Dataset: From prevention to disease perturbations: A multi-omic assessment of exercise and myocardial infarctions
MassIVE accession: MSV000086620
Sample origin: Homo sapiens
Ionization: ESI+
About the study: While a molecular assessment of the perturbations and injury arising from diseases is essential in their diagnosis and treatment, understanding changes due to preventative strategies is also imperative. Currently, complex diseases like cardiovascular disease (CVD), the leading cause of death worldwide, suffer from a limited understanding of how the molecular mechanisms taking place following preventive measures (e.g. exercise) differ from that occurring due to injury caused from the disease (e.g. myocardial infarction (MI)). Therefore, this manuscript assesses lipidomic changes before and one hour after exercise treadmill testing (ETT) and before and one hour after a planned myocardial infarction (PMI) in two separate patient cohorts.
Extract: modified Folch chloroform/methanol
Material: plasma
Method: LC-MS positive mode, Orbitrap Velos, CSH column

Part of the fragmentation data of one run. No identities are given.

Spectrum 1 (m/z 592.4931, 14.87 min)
```
[265.2280, 2],
[298.2819, 100],
[299.2945, 4],
[321.1930, 26],
[382.1894, 4],
[536.3715, 8],
[574.4501, 38],
[575.4261, 5]
```

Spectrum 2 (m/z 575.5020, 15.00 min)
```
[121.0740, 4],
[123.1027, 6],
[133.0400, 5],
[135.0750, 7],
[137.1005, 7],
[145.1051, 3],
[147.0673, 6],
[149.1306, 8],
[151.1975, 4],
[161.1153, 8],
[163.0907, 10],
[165.1344, 4],
[175.1323, 9],
[177.1718, 6],
[189.1567, 6],
[221.1622, 6],
[235.2364, 3],
[239.1903, 36],
[245.2120, 14],
[249.2081, 5],
[263.2141, 54],
[301.2426, 6],
[313.2575, 5],
[319.2398, 60],
[501.4581, 14],
[519.4799, 7],
[557.4908, 3],
[575.5087, 100]
```

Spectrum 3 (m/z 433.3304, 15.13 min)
```
[85.1025, 34],
[127.0797, 54],
[141.0818, 73],
[148.9800, 54],
[210.9447, 2],
[275.0464, 100],
[288.0700, 6],
[289.1045, 99],
[293.2294, 23],
[307.2646, 23],
[319.0103, 3],
[320.9125, 15],
[322.8657, 8],
[351.1703, 6],
[373.3459, 4],
[374.9968, 3],
[392.1376, 2],
[415.1994, 8],
[416.2610, 9]
```

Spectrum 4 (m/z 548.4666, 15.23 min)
```
[219.1568, 24],
[270.2851, 100],
[270.9557, 3],
[305.1981, 12],
[492.4062, 10],
[530.4276, 5]
```

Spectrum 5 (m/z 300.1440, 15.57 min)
```
[81.0857, 2],
[107.9800, 2],
[109.1069, 2],
[111.0640, 1],
[128.0692, 2],
[168.0589, 6],
[168.9937, 2],
[189.2127, 4],
[193.1245, 10],
[199.2506, 5],
[212.0964, 2],
[220.1824, 2],
[226.2303, 1],
[228.8378, 5],
[230.1886, 2],
[240.0590, 7],
[240.7542, 4],
[242.0937, 1],
[250.2051, 10],
[254.2284, 1],
[255.9218, 4],
[259.2007, 2],
[265.2450, 8],
[269.2412, 1],
[270.0607, 3],
[282.2207, 19],
[283.2805, 10],
[300.1413, 100]
```

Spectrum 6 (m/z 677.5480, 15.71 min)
```
[124.9997, 2],
[184.0732, 100],
[185.0767, 27],
[186.0774, 11]
```

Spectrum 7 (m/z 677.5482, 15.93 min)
```
[184.0731, 100],
[185.0767, 29],
[186.0772, 13]
```

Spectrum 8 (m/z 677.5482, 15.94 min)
```
[184.0353, 100],
[185.0058, 34],
[186.0373, 13],
[617.5295, 2],
[621.4787, 2],
[659.5908, 17]
```

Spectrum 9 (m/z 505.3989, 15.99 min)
```
[174.1835, 4],
[253.1066, 3],
[311.3390, 3],
[329.3745, 5],
[339.6904, 4],
[349.1933, 3],
[361.1344, 6],
[371.3616, 5],
[374.9773, 3],
[376.4294, 3],
[386.1610, 7],
[391.7585, 3],
[393.1768, 5],
[417.2400, 4],
[420.0389, 5],
[420.9299, 6],
[445.0087, 19],
[446.1234, 6],
[447.0714, 7],
[447.9665, 5],
[449.4752, 3],
[460.7125, 6],
[462.9968, 4],
[486.7623, 13],
[487.5548, 54],
[488.4593, 9],
[489.8309, 4],
[497.0568, 100]
```

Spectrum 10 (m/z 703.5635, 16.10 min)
```
[184.0789, 100],
[184.9627, 20],
[185.9745, 3],
[684.5301, 12],
[685.5214, 4]
```

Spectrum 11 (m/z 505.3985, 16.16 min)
```
[138.0506, 3],
[174.1903, 5],
[253.1089, 3],
[317.2355, 4],
[333.3116, 3],
[364.3475, 2],
[370.1201, 2],
[370.8658, 3],
[374.3009, 3],
[393.2059, 2],
[411.2642, 2],
[431.4987, 3],
[441.5411, 3],
[445.2910, 13],
[446.3239, 6],
[447.4557, 4],
[469.4308, 6],
[475.9243, 4],
[476.7738, 3],
[487.5665, 45],
[488.5153, 15],
[497.0955, 100]
```

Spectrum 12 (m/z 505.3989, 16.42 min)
```
[174.0919, 4],
[254.2752, 4],
[263.1181, 4],
[269.1983, 4],
[281.3266, 5],
[283.2279, 5],
[311.3491, 5],
[329.3383, 7],
[349.3443, 5],
[361.3250, 5],
[379.1770, 5],
[383.4223, 4],
[393.1660, 4],
[405.4398, 4],
[417.4443, 4],
[423.0105, 6],
[431.3832, 10],
[444.3358, 10],
[445.2852, 26],
[447.3439, 8],
[449.9987, 4],
[463.5652, 12],
[470.1099, 6],
[483.4701, 6],
[487.4541, 74],
[488.4714, 4],
[496.9235, 100],
[499.2000, 4]
```

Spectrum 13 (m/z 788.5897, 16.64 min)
```
[184.0028, 100],
[262.2866, 8],
[450.2391, 7],
[451.3667, 4],
[502.3022, 28],
[524.4944, 4],
[526.3496, 14],
[560.2526, 3],
[577.5381, 7],
[605.5748, 10],
[608.5680, 15],
[619.6558, 6],
[626.5940, 4],
[647.5997, 17],
[649.0250, 6],
[674.6947, 5],
[690.5985, 7],
[714.4939, 3],
[727.5598, 3],
[728.5545, 11],
[729.5126, 26],
[730.5540, 58],
[732.6466, 5],
[745.4911, 6],
[752.3911, 7],
[753.5868, 13],
[770.3826, 27],
[771.5669, 23]
```

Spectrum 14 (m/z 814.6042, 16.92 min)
```
[144.9811, 2],
[146.9816, 29],
[147.1347, 2],
[184.0732, 34],
[221.9754, 3],
[270.9918, 3],
[281.8253, 3],
[317.0115, 3],
[513.2331, 4],
[559.6481, 2],
[559.7146, 3],
[566.4636, 3],
[598.5840, 3],
[609.4849, 19],
[631.4684, 100],
[700.1349, 3],
[729.9182, 3],
[745.6165, 3],
[755.4605, 11],
[780.6957, 3],
[814.5964, 13]
```

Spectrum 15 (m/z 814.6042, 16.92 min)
```
[631.4972, 13],
[755.4156, 100],
[756.5733, 20],
[796.6418, 4]
```

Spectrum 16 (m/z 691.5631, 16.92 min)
```
[124.9996, 4],
[184.0732, 100],
[185.0766, 27],
[186.0774, 10]
```

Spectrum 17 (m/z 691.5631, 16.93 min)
```
[184.1006, 100],
[185.0015, 20],
[186.0289, 3],
[672.5160, 12],
[673.5130, 4]
```

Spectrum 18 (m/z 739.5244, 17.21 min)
```
[119.0855, 11],
[124.9998, 4],
[146.9819, 7],
[184.0733, 100],
[535.4672, 3],
[554.4896, 3],
[555.4944, 11],
[556.4965, 12],
[557.4546, 3],
[598.4915, 3],
[679.4874, 4],
[680.4879, 7]
```

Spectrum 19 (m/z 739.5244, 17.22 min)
```
[184.0039, 11],
[555.6204, 3],
[597.6479, 4],
[598.5475, 18],
[678.5244, 12],
[679.5148, 100],
[680.5159, 33],
[681.5434, 5],
[709.2475, 2],
[721.6255, 4]
```

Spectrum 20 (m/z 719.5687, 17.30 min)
```
[184.0584, 100],
[595.4674, 27],
[701.5671, 20]
```

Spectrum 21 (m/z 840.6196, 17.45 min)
```
[502.3419, 13],
[560.4139, 3],
[655.7679, 4],
[657.3851, 11],
[700.2261, 3],
[701.3002, 2],
[729.3301, 3],
[742.5472, 2],
[755.4974, 4],
[778.6661, 2],
[780.6487, 7],
[781.5404, 46],
[782.6985, 100],
[804.6733, 16],
[805.7093, 11],
[808.7252, 4],
[822.5711, 4],
[823.5483, 3]
```

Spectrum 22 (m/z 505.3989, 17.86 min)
```
[221.1537, 7],
[248.2603, 9],
[265.8876, 5],
[283.2927, 5],
[313.2893, 5],
[333.1950, 6],
[354.8872, 15],
[373.0635, 5],
[414.8823, 5],
[417.1015, 8],
[419.8998, 9],
[420.8029, 8],
[423.0515, 16],
[429.3489, 4],
[445.1723, 22],
[446.2108, 14],
[447.1194, 20],
[448.1565, 4],
[450.2442, 5],
[453.8543, 4],
[464.4551, 4],
[469.1304, 7],
[486.5228, 21],
[487.4647, 64],
[488.4550, 23],
[493.7144, 6],
[496.8165, 100],
[497.4329, 27]
```

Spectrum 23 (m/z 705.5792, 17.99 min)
```
[184.1294, 100],
[185.0034, 19],
[186.0056, 2],
[686.5964, 13],
[687.5818, 3]
```

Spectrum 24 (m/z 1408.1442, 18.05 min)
```
[98.9840, 3],
[124.9998, 10],
[184.0733, 100],
[185.0768, 11],
[186.0776, 2]
```

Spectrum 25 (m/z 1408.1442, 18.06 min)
```
[685.5710, 3],
[686.5784, 4],
[703.6863, 89],
[704.5188, 100],
[705.4302, 22],
[706.4389, 3],
[717.5666, 3],
[718.5718, 4],
[886.7208, 52],
[887.6194, 73],
[888.5536, 18],
[889.5398, 3]
```

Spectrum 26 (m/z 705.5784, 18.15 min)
```
[184.0514, 100],
[185.0072, 20],
[186.0411, 3],
[686.5827, 13],
[687.5753, 4]
```

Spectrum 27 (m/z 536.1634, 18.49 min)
```
[147.0657, 20],
[149.0448, 33],
[167.0554, 2],
[221.0844, 13],
[223.0637, 9],
[225.0430, 2],
[239.0950, 2],
[281.0511, 100],
[299.0618, 41],
[326.9659, 14],
[341.0177, 16],
[344.9765, 10],
[355.0701, 2],
[359.0286, 6],
[415.0368, 44],
[503.1076, 3]
```

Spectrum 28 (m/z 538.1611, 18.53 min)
```
[147.0655, 35],
[148.0642, 4],
[149.0447, 61],
[149.0621, 11],
[150.0435, 8],
[151.0414, 17],
[167.0549, 4],
[221.0842, 18],
[223.0662, 12],
[225.0582, 5],
[281.0510, 93],
[282.0511, 46],
[283.0482, 100],
[299.0616, 34],
[300.0624, 19],
[301.0587, 38],
[326.9652, 11],
[327.9658, 7],
[328.9627, 23],
[341.0176, 7],
[342.0166, 6],
[343.0151, 19],
[344.9764, 7],
[345.9765, 6],
[346.9732, 17],
[361.0253, 7],
[416.0368, 13],
[417.0348, 49]
```

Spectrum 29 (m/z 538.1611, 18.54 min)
```
[281.0722, 9],
[282.0426, 5],
[283.0479, 11],
[300.9916, 2],
[504.2472, 3],
[505.1034, 40],
[520.2800, 10],
[521.1549, 100]
```

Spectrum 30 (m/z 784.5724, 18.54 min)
```
[184.0528, 100],
[185.0532, 46],
[186.0733, 53],
[187.1369, 9],
[188.0710, 2],
[498.5088, 2],
[645.5039, 22],
[743.5163, 28]
```

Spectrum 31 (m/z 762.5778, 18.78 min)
```
[124.9997, 4],
[184.0732, 100],
[185.0768, 40],
[186.0775, 39],
[187.0811, 7]
```

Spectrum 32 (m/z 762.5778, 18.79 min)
```
[184.0609, 100],
[185.0392, 46],
[186.0516, 43],
[187.0314, 10]
```

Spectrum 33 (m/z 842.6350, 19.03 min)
```
[124.9999, 2],
[146.9816, 32],
[184.0733, 55],
[455.2524, 3],
[502.3350, 2],
[513.2441, 3],
[637.5189, 19],
[659.5001, 100],
[783.4912, 16]
```

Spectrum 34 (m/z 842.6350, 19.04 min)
```
[184.0771, 2],
[659.4575, 11],
[783.4526, 100],
[784.5450, 23]
```

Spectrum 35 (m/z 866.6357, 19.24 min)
```
[478.4420, 9],
[502.3998, 7],
[504.4631, 4],
[528.4128, 21],
[584.4206, 3],
[601.5620, 3],
[610.4545, 7],
[806.6461, 44],
[807.6528, 16],
[808.6428, 100],
[830.6166, 2],
[848.9395, 3]
```

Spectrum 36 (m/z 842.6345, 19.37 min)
```
[184.0795, 4],
[782.4695, 13],
[783.4615, 22],
[784.5607, 100]
```

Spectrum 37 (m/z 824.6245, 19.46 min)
```
[184.1019, 14],
[185.0629, 2],
[186.0191, 2],
[462.4485, 4],
[492.3463, 3],
[641.6284, 11],
[764.4565, 3],
[765.4565, 93],
[766.5477, 100],
[788.5939, 2],
[806.6382, 4],
[824.6308, 12]
```

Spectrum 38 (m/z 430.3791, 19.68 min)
```
[136.0917, 5],
[137.0143, 2],
[149.1084, 3],
[163.0950, 9],
[164.0603, 53],
[165.0650, 100],
[166.0517, 10],
[175.0944, 3],
[177.1487, 4],
[191.1190, 4],
[201.1556, 2],
[205.0464, 61],
[206.1049, 4],
[219.0366, 6],
[233.1674, 3],
[311.3272, 2],
[320.8236, 2],
[387.3271, 14],
[401.3194, 10],
[402.3683, 6],
[411.3507, 9],
[412.4099, 8]
```

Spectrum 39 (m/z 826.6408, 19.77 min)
```
[183.9885, 36],
[462.2570, 17],
[463.2339, 5],
[464.3121, 10],
[479.0015, 3],
[484.2439, 3],
[490.2166, 3],
[501.6932, 3],
[522.2581, 3],
[528.4001, 4],
[552.4065, 3],
[559.6691, 6],
[642.4288, 3],
[643.7247, 11],
[720.3556, 2],
[756.6722, 2],
[764.5338, 9],
[766.4872, 3],
[767.4871, 100],
[768.5642, 61],
[790.6213, 9],
[791.5959, 5],
[794.6205, 10],
[796.8948, 5],
[798.7240, 3],
[806.6226, 3],
[808.5872, 9],
[809.5831, 3]
```

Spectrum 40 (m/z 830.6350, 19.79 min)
```
[104.1072, 4],
[146.9818, 21],
[184.0734, 62],
[185.0771, 6],
[423.2231, 3],
[445.2693, 8],
[504.3432, 3],
[625.5207, 5],
[646.5520, 15],
[647.4378, 47],
[647.5607, 100],
[650.4219, 2],
[656.9526, 2],
[771.5516, 16]
```

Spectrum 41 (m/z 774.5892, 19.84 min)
```
[184.0768, 100],
[185.0310, 28],
[186.0359, 10],
[385.3353, 6],
[390.2534, 18],
[649.5367, 3],
[650.5424, 24],
[715.5947, 6],
[730.5486, 3],
[731.5161, 7],
[745.1245, 2],
[756.5853, 4]
```

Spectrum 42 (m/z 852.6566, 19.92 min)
```
[184.0831, 11],
[464.4557, 13],
[478.3324, 37],
[479.4223, 22],
[480.4254, 13],
[490.2681, 9],
[535.1902, 16],
[536.3292, 47],
[551.3638, 11],
[669.5009, 18],
[711.6360, 21],
[734.0674, 8],
[735.5048, 20],
[754.6901, 13],
[756.5995, 10],
[767.6642, 14],
[770.6138, 24],
[786.5198, 8],
[792.5743, 20],
[793.4985, 53],
[794.6765, 100],
[810.9778, 12],
[816.6481, 19],
[823.5789, 10],
[832.7653, 9],
[833.7602, 9],
[834.7876, 31],
[835.6487, 9]
```

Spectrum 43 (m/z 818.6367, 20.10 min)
```
[184.0594, 48],
[458.3917, 3],
[478.4726, 2],
[526.3708, 3],
[635.8280, 3],
[689.9935, 3],
[757.5112, 2],
[758.5591, 13],
[759.5651, 43],
[760.6100, 100]
```

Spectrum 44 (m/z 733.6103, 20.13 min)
```
[184.0303, 100],
[185.0330, 17],
[186.0524, 2],
[714.6104, 14],
[715.6216, 3]
```

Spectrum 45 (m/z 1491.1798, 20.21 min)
```
[713.7054, 2],
[731.6666, 53],
[732.7261, 2],
[745.6395, 3],
[760.6187, 83],
[761.6096, 4],
[774.6536, 9],
[943.6917, 100],
[944.6661, 5]
```

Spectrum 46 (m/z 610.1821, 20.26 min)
```
[147.0657, 7],
[149.0449, 12],
[221.0845, 34],
[239.0952, 6],
[266.9991, 16],
[281.0513, 23],
[285.0097, 16],
[299.0619, 9],
[326.9663, 4],
[344.9767, 3],
[355.0702, 100],
[400.9849, 17],
[415.0369, 10],
[418.9953, 3],
[489.0555, 2]
```

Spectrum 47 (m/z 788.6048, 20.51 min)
```
[184.0243, 100],
[185.0055, 23],
[186.0214, 10]
```

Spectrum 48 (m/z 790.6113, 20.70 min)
```
[124.9995, 4],
[184.0733, 100],
[185.0768, 43],
[186.0775, 44],
[187.0812, 10]
```

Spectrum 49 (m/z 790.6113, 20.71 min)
```
[184.0518, 100],
[185.0394, 44],
[186.0635, 48],
[187.0786, 12]
```

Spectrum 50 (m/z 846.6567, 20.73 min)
```
[184.0086, 100],
[184.8749, 2],
[413.0850, 2],
[502.2812, 4],
[560.6570, 3],
[663.5134, 8],
[787.4062, 30],
[788.6804, 67],
[805.9317, 2],
[808.5990, 91],
[809.6602, 22],
[817.7334, 5]
```

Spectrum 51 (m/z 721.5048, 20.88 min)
```
[184.0388, 100],
[185.0081, 47],
[263.2731, 4],
[337.1271, 4],
[434.3598, 9],
[445.2152, 5],
[521.3923, 4],
[575.6080, 2],
[596.6765, 4],
[597.4550, 6],
[598.5879, 4],
[618.5369, 12],
[663.2557, 17],
[665.6766, 5],
[689.7014, 6]
```
